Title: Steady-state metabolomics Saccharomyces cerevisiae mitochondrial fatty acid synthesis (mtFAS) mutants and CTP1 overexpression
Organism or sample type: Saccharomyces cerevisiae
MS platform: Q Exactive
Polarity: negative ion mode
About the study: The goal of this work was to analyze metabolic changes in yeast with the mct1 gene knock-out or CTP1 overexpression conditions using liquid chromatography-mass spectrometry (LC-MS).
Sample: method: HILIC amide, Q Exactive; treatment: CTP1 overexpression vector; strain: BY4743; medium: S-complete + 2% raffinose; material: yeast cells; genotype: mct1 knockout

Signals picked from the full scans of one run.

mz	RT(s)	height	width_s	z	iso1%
119.025	234	7.9e6	2	-	-
120.021	234	7.7e6	2	-	-
169.052	234	7.5e6	2	-	-
158.047	234	7.5e6	2	-	-
182.047	234	7.2e6	2	1	8
237.089	234	7.0e6	2	-	-
161.047	234	6.7e6	2	-	-
147.031	234	6.5e6	2	-	-
159.031	234	6.5e6	2	-	-
95.025	234	6.4e6	2	-	-
211.074	234	6.1e6	2	-	-
170.047	234	5.6e6	2	-	-
117.021	234	5.4e6	2	-	-
115.030	234	5.4e6	2	-	-
82.030	234	5.3e6	2	-	-
223.074	234	4.8e6	2	-	-
188.058	234	4.7e6	2	-	-
158.036	234	4.7e6	2	-	-
108.021	234	4.7e6	2	-	-
104.026	234	4.1e6	3	-	-
141.021	234	3.9e6	2	-	-
164.047	234	3.8e6	2	-	-
181.052	234	3.7e6	2	-	-
81.046	234	3.7e6	2	-	-
134.060	234	3.7e6	7	-	-
132.021	234	3.5e6	2	-	-
144.044	234	3.5e6	2	-	-
135.031	234	3.4e6	2	-	-
185.047	234	3.2e6	2	-	-
155.037	235	8.7e6	1	-	-
110.036	235	5.4e6	2	-	-
106.045	235	6.1e6	2	-	-
136.892	236	6.8e6	1	-	-
106.036	236	3.1e6	2	-	-
82.030	237	4.7e6	3	-	-
168.067	238	1.4e7	1	-	-
136.892	238	1.0e7	2	-	-
192.034	238	4.1e6	1	-	-
135.895	238	3.3e6	5	-	-
108.021	239	5.3e6	1	-	-
117.021	240	4.7e6	1	-	-
132.021	240	3.3e6	3	-	-
146.036	240	1.1e7	3	-	-
155.037	240	7.8e6	1	-	-
182.047	240	5.5e6	3	-	-
170.047	240	5.4e6	3	-	-
159.031	240	5.3e6	1	-	-
144.044	240	3.5e6	3	-	-
121.028	240	3.2e6	3	-	-
81.046	240	3.1e6	2	-	-
141.021	240	3.1e6	2	-	-
107.038	242	5.0e6	3	-	-
82.030	242	4.5e6	2	-	-
106.045	243	4.5e6	2	-	-
168.067	244	1.3e7	2	1	9
192.034	244	6.9e6	1	-	-
90.010	244	1.9e7	3	1	5
106.037	244	3.7e6	1	-	-
136.892	244	1.5e7	2	-	-
150.056	244	1.1e7	1	-	-
135.895	244	5.8e6	2	1	17
135.971	244	3.5e6	2	-	-
82.030	245	4.0e6	1	-	-
82.030	246	4.6e6	2	-	-
264.100	247	3.5e6	3	-	-
158.036	247	4.2e6	2	-	-
116.026	247	1.5e7	2	-	-
146.036	247	1.1e7	2	-	-
89.015	247	1.0e7	2	1	8
155.037	247	8.3e6	2	-	-
158.047	247	7.7e6	2	-	-
169.052	247	7.2e6	2	1	12
147.031	247	6.8e6	2	-	-
161.047	247	6.7e6	2	1	12
143.036	247	6.5e6	3	-	-
120.021	247	6.3e6	2	-	-
182.047	247	5.8e6	2	-	-
170.047	247	5.7e6	2	-	-
159.031	247	5.4e6	2	-	-
106.045	247	4.9e6	2	-	-
115.030	247	4.9e6	3	-	-
117.021	247	4.5e6	2	-	-
181.052	247	4.0e6	2	-	-
108.021	247	3.9e6	2	-	-
146.055	247	3.7e6	2	-	-
141.021	247	3.7e6	2	-	-
130.046	247	3.5e6	2	-	-
132.021	247	3.2e6	2	-	-
144.044	247	3.2e6	2	-	-
133.060	247	3.2e6	2	-	-
96.960	248	1.0e7	4	-	-
136.892	248	7.1e6	1	-	-
168.067	248	6.2e6	1	-	-
150.056	248	4.4e6	2	-	-
92.928	248	3.5e6	3	-	-
94.925	248	3.3e6	1	-	-
120.021	249	6.1e6	2	-	-
117.021	249	4.4e6	2	-	-
107.038	249	4.3e6	2	-	-
82.030	250	5.3e6	2	-	-
104.026	250	4.1e6	2	-	-
136.892	251	8.3e6	2	-	-
168.067	251	7.1e6	1	-	-
192.034	251	4.4e6	1	-	-
92.928	251	4.1e6	2	-	-
150.056	251	3.6e6	1	-	-
107.038	251	6.2e6	1	-	-
92.026	252	1.9e7	3	-	-
144.057	252	1.8e7	3	-	-
122.036	252	1.5e7	3	-	-
108.021	252	4.8e6	1	-	-
104.026	252	4.5e6	1	-	-
132.061	252	3.1e6	3	-	-
184.063	253	1.1e7	3	-	-
155.037	253	8.7e6	3	-	-
183.068	253	8.6e6	3	-	-
150.067	253	8.2e6	6	1	7
149.047	253	7.5e6	3	-	-
182.047	253	6.1e6	3	-	-
170.047	253	5.4e6	3	-	-
106.037	253	4.0e6	2	-	-
146.055	253	3.8e6	3	-	-
158.055	253	3.2e6	3	-	-
132.021	253	3.1e6	3	-	-
134.895	255	1.6e7	3	-	-
136.892	255	5.6e6	4	-	-
168.067	255	4.0e6	3	-	-
150.056	255	3.1e6	3	-	-
90.010	256	1.7e7	2	-	-
210.079	259	9.9e6	5	-	-
196.063	259	9.7e6	5	1	11
107.025	259	9.1e6	3	-	-
173.047	259	8.5e6	9	-	-
177.078	259	6.8e6	9	-	-
200.058	259	4.7e6	6	-	-
146.056	259	4.6e6	3	-	-
138.067	259	3.7e6	3	-	-
199.074	259	3.7e6	5	-	-
181.052	259	3.4e6	6	-	-
132.021	259	3.1e6	3	-	-
147.031	259	6.5e6	3	-	-
141.021	259	3.4e6	3	-	-
243.100	259	3.3e6	8	-	-
96.960	260	1.1e7	1	-	-
136.892	260	1.0e7	1	-	-
168.067	260	6.1e6	2	-	-
192.034	260	5.7e6	2	-	-
150.056	260	3.8e6	1	-	-
135.895	260	3.4e6	2	-	-
251.078	261	7.1e6	3	-	-
267.109	261	3.1e6	3	-	-
212.058	262	3.1e6	6	-	-
106.045	264	5.4e6	2	-	-
136.892	264	6.9e6	2	-	-
238.085	264	3.2e6	2	-	-
222.078	264	3.1e6	3	-	-
91.030	265	1.8e7	6	-	-
116.026	265	1.8e7	3	-	-
134.036	265	1.7e7	9	-	-
147.068	265	1.7e7	6	-	-
144.057	265	1.6e7	3	-	-
92.026	265	1.6e7	5	1	5
148.052	265	1.5e7	9	-	-
122.036	265	1.4e7	5	-	-
163.063	265	1.4e7	9	-	-
89.015	265	1.2e7	3	-	-
184.063	265	1.1e7	3	-	-
156.057	265	9.4e6	3	-	-
155.037	265	8.8e6	2	-	-
169.052	265	8.4e6	2	1	10
120.021	265	8.2e6	2	-	-
187.063	265	7.4e6	3	-	-
143.036	265	7.4e6	3	-	-
189.078	265	7.3e6	9	-	-
158.047	265	7.1e6	3	-	-
161.047	265	7.0e6	6	-	-
93.010	265	7.0e6	3	-	-
182.047	265	6.4e6	2	1	9
159.031	265	6.3e6	2	-	-
119.025	265	6.1e6	3	-	-
170.047	265	5.8e6	2	-	-
117.021	265	5.7e6	2	-	-
115.030	265	5.7e6	2	-	-
223.074	265	4.9e6	3	-	-
108.021	265	4.8e6	5	-	-
141.021	265	4.7e6	1	-	-
82.030	265	3.9e6	4	-	-
158.036	265	3.9e6	3	-	-
130.046	265	3.9e6	2	-	-
104.026	265	3.8e6	5	-	-
144.044	265	3.6e6	2	-	-
170.072	265	3.4e6	3	-	-
124.015	265	3.1e6	2	-	-
134.895	266	1.5e7	2	-	-
251.078	266	9.1e6	2	-	-
92.928	266	3.4e6	2	-	-
116.026	267	1.9e7	8	-	-
146.073	267	9.7e6	2	-	-
185.083	267	8.6e6	3	1	19
96.057	267	8.6e6	1	-	-
